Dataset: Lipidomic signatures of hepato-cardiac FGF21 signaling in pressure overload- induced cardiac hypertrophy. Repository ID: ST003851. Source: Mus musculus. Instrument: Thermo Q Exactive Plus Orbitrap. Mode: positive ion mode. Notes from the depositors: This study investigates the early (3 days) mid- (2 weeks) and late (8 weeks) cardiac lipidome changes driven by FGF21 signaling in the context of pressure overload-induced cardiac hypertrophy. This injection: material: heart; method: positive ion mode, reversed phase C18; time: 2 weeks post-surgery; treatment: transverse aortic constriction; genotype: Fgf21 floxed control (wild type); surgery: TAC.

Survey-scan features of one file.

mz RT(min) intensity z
734.6060 11.87 2.0e5 1
812.5553 11.87 1.0e5 -
848.6750 11.89 3.4e5 -
878.5856 11.89 1.7e5 1
922.7303 11.89 8.1e4 -
826.5714 11.90 5.0e5 1
872.5672 11.90 8.1e4 -
890.5401 11.90 7.2e4 -
836.5445 11.90 6.7e4 -
162.0759 11.92 1.9e5 -
564.1335 11.95 6.9e4 -
548.5400 11.96 1.1e6 1
818.5654 11.96 3.5e5 1
588.5323 11.96 2.6e5 1
653.6558 11.96 1.9e5 1
667.6710 11.96 1.5e5 1
723.5104 11.96 8.6e4 -
846.6002 11.98 1.5e5 1
624.6036 11.98 1.4e5 1
752.5116 11.98 1.2e5 -
751.8433 11.98 1.1e5 -
770.5706 11.99 4.3e5 1
610.5879 11.99 1.4e5 1
564.6351 12.02 7.6e4 -
752.1773 12.03 1.7e5 -
842.5670 12.05 3.0e5 1
564.3842 12.05 1.2e5 -
864.5493 12.06 6.7e4 -
195.1225 12.08 1.6e5 -
895.5760 12.09 2.2e5 -
822.6363 12.09 1.4e5 1
868.5571 12.11 8.5e4 1
638.5722 12.12 1.3e5 1
575.5038 12.12 8.6e4 -
838.6320 12.13 1.7e6 -
610.5412 12.13 1.3e6 1
615.4963 12.13 8.7e5 1
631.4702 12.13 2.1e5 1
861.6176 12.13 7.5e4 -
896.5799 12.14 1.1e5 -
313.2733 12.15 1.6e5 -
839.6353 12.16 8.7e5 -
860.6139 12.18 1.3e5 -
864.6478 12.23 6.8e5 1
730.5755 12.25 7.1e5 1
742.5365 12.25 3.2e5 1
804.5908 12.25 2.6e5 1
764.5204 12.25 8.1e4 1
872.6854 12.26 2.3e5 1
823.6067 12.27 7.7e4 -
837.6179 12.29 4.9e5 -
852.5880 12.29 9.2e4 1
836.6141 12.33 9.5e5 -
778.5760 12.38 1.5e6 1
921.5922 12.38 8.1e4 -
800.5572 12.40 2.3e5 1
798.6378 12.40 8.5e4 1
284.2064 12.41 8.3e4 -
657.4859 12.44 3.6e5 1
678.6035 12.44 1.4e5 1
619.5302 12.44 7.7e4 -
641.5122 12.45 1.4e6 1
664.5879 12.45 2.4e5 1
601.5196 12.45 9.0e4 -
756.6356 12.47 3.3e5 1
339.2890 12.47 1.2e5 -
720.6504 12.47 1.0e5 1
337.2732 12.47 1.0e5 -
738.6247 12.47 1.0e5 1
614.5488 12.49 1.1e6 1
693.6873 12.49 3.9e5 1
651.6402 12.49 1.6e5 1
352.2326 12.49 1.1e5 -
630.5225 12.49 8.4e4 1
650.6200 12.50 7.7e5 1
636.6042 12.50 5.8e5 1
679.6716 12.50 4.4e5 1
195.1226 12.50 1.5e5 -
665.6559 12.50 7.9e4 -
778.6167 12.51 3.4e5 1
796.6387 12.51 7.5e4 -
754.5754 12.53 4.9e5 1
618.5823 12.53 6.7e4 -
783.6363 12.54 9.1e4 -
808.5862 12.56 3.6e5 1
761.6540 12.58 6.6e5 1
716.5596 12.59 1.1e5 1
364.2323 12.60 1.3e5 -
605.5508 12.62 1.7e5 1
847.6904 12.62 1.1e5 1
784.5275 12.62 7.1e4 -
290.1958 12.62 6.9e4 -
1492.1315 12.64 1.0e5 1
768.5522 12.66 1.6e6 1
790.5341 12.66 4.0e5 1
833.6743 12.66 1.5e5 1
660.5572 12.66 8.3e4 1
846.6373 12.67 2.3e5 1
872.6533 12.67 1.2e5 -
890.6634 12.68 6.9e4 -
306.1907 12.75 7.2e4 -
195.1227 12.77 1.3e5 -
227.2060 12.77 7.6e4 -
1359.8497 12.79 2.0e5 1
211.1934 12.82 1.6e5 -
239.2246 12.83 1.0e5 -
1337.8678 12.83 8.8e4 1
225.2090 12.84 2.2e5 -
195.1226 12.88 1.4e5 -
614.5482 12.95 7.5e4 -
650.6198 12.95 7.4e4 -
592.5665 12.96 4.4e5 1
818.5676 12.96 1.7e5 1
1333.8331 12.96 1.6e5 1
1311.8515 12.96 8.9e4 -
796.5855 12.98 1.1e6 1
856.6809 12.98 2.8e5 1
574.5557 12.98 2.4e5 1
855.6606 12.98 1.3e5 1
829.6526 12.98 1.1e5 -
880.6126 12.98 1.0e5 -
808.6659 12.98 8.2e4 -
869.6764 13.00 2.0e5 1
793.6124 13.00 1.9e5 1
898.7282 13.00 1.3e5 1
636.5566 13.00 1.0e5 -
912.7436 13.00 8.8e4 1
644.5977 13.02 1.8e5 1
870.6968 13.02 1.6e5 1
460.2689 13.02 1.6e5 1
626.5870 13.02 9.2e4 -
902.6633 13.02 8.2e4 -
782.6504 13.02 7.1e4 -
802.6780 13.02 6.9e4 -
831.6945 13.03 1.3e6 1
876.6474 13.03 3.3e5 1
823.6043 13.03 1.6e5 -
853.6763 13.03 1.4e5 1
696.6498 13.03 9.8e4 1
813.6844 13.06 6.4e5 1
794.5676 13.06 3.5e5 1
354.2845 13.06 3.1e5 -
613.6789 13.06 1.2e5 -
817.9019 13.06 9.2e4 3
613.9295 13.06 8.3e4 -
408.2590 13.06 6.8e4 -
805.6792 13.09 7.3e5 1
610.6245 13.09 3.7e5 1
756.5914 13.09 1.3e5 -
466.4098 13.09 8.3e4 -
658.5104 13.09 7.8e4 -
748.5431 13.09 7.3e4 -
806.5699 13.12 1.4e6 1
746.6062 13.12 1.0e6 1
844.6449 13.12 5.4e5 -
662.5721 13.12 4.6e5 1
798.6017 13.12 4.0e5 -
792.5538 13.12 3.8e5 -
599.5033 13.12 3.6e5 1
872.6792 13.12 3.0e5 1
424.3627 13.12 2.5e5 -
1204.7769 13.12 2.1e5 1
1187.7501 13.12 1.9e5 1
496.4205 13.12 1.7e5 -
556.4418 13.12 1.4e5 -
624.6241 13.12 1.3e5 -
185.9833 13.12 1.1e5 -
600.4682 13.12 9.5e4 -
326.3778 13.12 9.4e4 -
562.4032 13.12 9.4e4 -
820.5830 13.12 9.3e4 -
422.3835 13.12 8.6e4 -
863.6353 13.12 8.1e4 -
330.2273 13.12 7.2e4 -
634.4525 13.12 7.1e4 -
565.5666 13.16 1.5e6 1
762.6019 13.16 1.3e6 1
742.5751 13.16 4.0e5 -
438.3784 13.16 2.7e5 -
526.4313 13.16 2.1e5 1
468.3892 13.16 2.0e5 -
570.4574 13.16 1.9e5 -
596.5973 13.16 1.6e5 -
614.4838 13.16 1.5e5 -
512.4156 13.16 1.5e5 -
228.1955 13.16 1.5e5 -
584.4733 13.16 1.2e5 -
813.6196 13.16 1.1e5 -
284.3307 13.16 1.1e5 -
476.3216 13.16 1.1e5 -
458.3474 13.16 9.7e4 -
485.3875 13.16 6.9e4 -
772.6222 13.19 1.7e6 1
786.6016 13.19 1.2e6 1
810.6000 13.19 1.1e6 -
666.6873 13.19 1.1e6 1
184.0732 13.19 1.0e6 -
825.6835 13.19 9.7e5 1
759.6382 13.19 9.3e5 1
864.6474 13.19 8.6e5 1
